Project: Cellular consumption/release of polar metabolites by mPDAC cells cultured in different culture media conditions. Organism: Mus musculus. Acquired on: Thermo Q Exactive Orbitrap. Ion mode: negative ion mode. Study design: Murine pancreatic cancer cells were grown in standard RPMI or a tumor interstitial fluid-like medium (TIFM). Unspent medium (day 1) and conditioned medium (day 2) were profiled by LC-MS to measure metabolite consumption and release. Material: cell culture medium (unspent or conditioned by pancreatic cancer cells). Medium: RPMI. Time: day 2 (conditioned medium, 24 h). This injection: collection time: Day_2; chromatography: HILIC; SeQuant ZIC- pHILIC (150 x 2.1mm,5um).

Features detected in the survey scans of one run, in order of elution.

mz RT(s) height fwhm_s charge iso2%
447.177 518 2.5e4 12 - -
190.074 518 2.5e4 8 - -
367.109 518 2.2e4 7 - -
308.998 519 1.8e5 12 1 7
161.047 519 1.3e5 27 - -
236.955 519 5.7e4 29 1 -
184.090 519 5.1e4 12 - -
159.042 519 4.6e4 13 - -
349.122 519 4.4e4 8 - -
300.103 519 3.8e4 11 - -
386.975 519 3.4e4 12 - -
316.984 519 3.0e4 11 - -
345.020 519 2.5e4 13 - -
81.046 519 2.4e4 36 - -
200.058 520 7.6e4 13 - -
334.994 520 6.1e4 11 - -
155.948 520 4.8e4 29 - -
237.952 520 4.0e4 29 - -
71.014 520 3.8e4 16 - -
315.096 520 3.4e4 8 - -
156.945 520 2.9e4 36 - -
326.143 520 2.7e4 10 - -
206.952 520 2.6e4 31 - -
338.007 522 8.1e4 13 1 -
470.155 522 4.7e4 10 - -
94.972 522 3.4e4 25 - -
239.005 522 2.7e4 11 - -
293.893 522 2.4e4 27 - -
297.920 522 2.2e4 30 - -
326.094 522 2.2e4 14 - -
343.024 523 2.2e5 12 - -
164.040 523 1.5e5 13 - -
233.926 523 1.2e5 52 - -
287.054 523 5.9e4 12 - -
313.011 523 5.1e4 13 - -
101.025 523 4.9e4 27 - -
350.863 523 4.7e4 29 - -
172.952 523 4.2e4 27 - -
421.001 523 4.2e4 11 - -
90.972 523 3.5e4 45 - -
134.974 523 3.4e4 34 - -
78.919 524 9.0e4 7 - -
115.034 524 6.8e4 11 - -
542.034 524 6.4e4 14 - -
143.036 524 5.3e4 24 - -
296.085 524 5.3e4 8 - -
106.070 524 3.6e4 13 - -
220.938 524 3.2e4 24 - -
314.933 524 2.5e4 14 - -
130.016 524 2.2e4 13 - -
313.933 525 1.2e5 27 - -
311.904 525 6.4e4 28 - -
274.883 525 3.2e4 31 - -
175.956 525 2.2e4 29 - -
292.894 526 9.7e4 29 - -
166.959 526 6.5e4 34 - -
277.966 526 6.1e4 31 - -
312.901 526 4.4e4 30 - -
638.074 526 3.1e4 6 - -
398.876 526 2.9e4 29 - -
120.013 526 2.8e4 10 - -
116.960 526 2.1e4 33 - -
234.923 528 8.1e4 31 - -
212.053 528 6.2e4 16 - -
233.108 528 6.1e4 11 - -
370.872 528 5.3e4 29 1 -
169.851 528 5.1e4 7 - -
187.093 528 4.2e4 8 - -
320.898 528 3.9e4 30 - -
167.853 528 3.6e4 6 - -
115.004 528 3.6e4 12 - -
199.956 528 2.3e4 34 - -
260.982 529 1.4e5 11 - -
258.984 529 1.3e5 12 - -
162.962 529 5.5e4 31 - -
216.020 529 5.2e4 10 - -
294.906 529 3.7e4 13 - -
133.015 529 3.4e4 25 - -
167.022 529 3.3e4 17 - -
149.996 529 2.1e4 37 - -
204.915 529 2.1e4 30 - -
236.006 530 2.2e5 11 - -
358.883 530 3.9e4 27 - -
178.073 530 3.5e4 11 - -
242.963 530 2.8e4 37 - -
290.896 530 2.5e4 29 - -
335.030 530 2.4e4 5 - -
420.858 530 2.3e4 17 - -
180.814 530 2.3e4 12 - -
238.004 531 2.1e5 12 - -
105.001 531 9.4e4 54 1 -
228.934 531 6.4e4 34 - -
176.819 531 3.3e4 11 - -
218.780 531 2.8e4 5 - -
233.976 531 2.7e4 29 - -
125.901 531 2.6e4 15 - -
157.125 531 2.1e4 13 - -
267.020 531 2.1e4 5 - -
410.840 532 9.1e4 11 - -
214.785 532 5.3e4 7 - -
